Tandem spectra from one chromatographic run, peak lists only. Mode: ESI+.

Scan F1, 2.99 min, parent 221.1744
57.075=5
62.988=15
83.000=20
101.012=19
105.070=32
131.058=21
137.083=59
142.080=7
143.019=34
143.058=82
161.101=87
165.093=24
168.071=8
193.157=100
203.086=54
203.105=36
221.176=56

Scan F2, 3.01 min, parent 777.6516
148.129=2
162.148=2
190.177=2
204.192=14
205.201=16
206.211=8
232.189=4
233.196=12
234.203=64
250.199=31
318.333=4
346.328=11
390.318=5
391.285=3
391.325=2
392.289=3
392.332=52
777.654=100

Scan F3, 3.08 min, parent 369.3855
324.326=64
369.384=100

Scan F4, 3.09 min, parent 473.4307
59.064=2
70.067=1
88.077=7
88.113=69
128.954=1
207.102=1
244.194=1
309.211=2
310.211=4
384.254=3
391.376=1
413.266=6
420.227=1
438.366=2
456.357=1
473.432=100

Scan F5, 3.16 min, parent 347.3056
59.062=7
81.069=8
95.080=7
98.987=7
109.104=5
137.132=3
181.113=12
227.138=10
255.257=25
329.147=4
329.299=100
330.002=16

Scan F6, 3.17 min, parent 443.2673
309.209=62
322.212=1
323.226=74
324.230=2
327.227=1
341.238=3
365.239=1
383.246=25
443.262=100

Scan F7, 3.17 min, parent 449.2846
59.063=15
104.994=9
137.019=2
250.178=2
315.225=8
329.234=4
367.281=100
372.113=1
389.262=30
405.261=1
407.264=2
408.310=1
431.097=1
449.286=50

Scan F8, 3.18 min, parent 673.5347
315.219=2
329.243=100
367.282=19
389.261=6
613.505=2
638.451=2
673.533=78

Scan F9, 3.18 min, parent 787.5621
309.211=10
383.244=7
401.206=2
401.249=3
443.267=64
503.196=1
503.308=1
635.463=1
635.485=3
635.503=3
653.470=1
653.511=6
667.523=5
667.544=1
727.444=2
727.473=3
727.538=32
787.555=100

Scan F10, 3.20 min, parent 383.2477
81.074=2
88.114=1
123.120=1
247.243=2
282.148=3
309.207=7
322.989=2
323.227=100
324.183=1
324.216=1
325.213=1
325.282=3
341.240=2
365.296=2
365.321=3
366.355=1
383.250=32

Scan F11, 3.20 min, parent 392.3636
59.064=10
71.089=3
148.130=5
149.023=91
150.026=43
162.147=5
167.033=11
168.037=7
204.193=26
205.201=10
232.191=6
233.198=6
234.204=100
250.198=21
261.155=3
280.160=6
351.307=13
392.363=13

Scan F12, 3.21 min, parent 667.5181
184.077=2
250.177=1
282.132=3
282.168=3
309.203=10
323.225=21
334.312=1
352.041=6
353.051=4
383.251=3
408.092=2
563.238=2
607.177=2
607.219=1
607.500=20
611.264=2
611.292=5
667.522=100

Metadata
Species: Homo sapiens
Genotype: ACADM knockdown (shACADM4)
Strain: GSC 8-11
Material: cultured cells
Title: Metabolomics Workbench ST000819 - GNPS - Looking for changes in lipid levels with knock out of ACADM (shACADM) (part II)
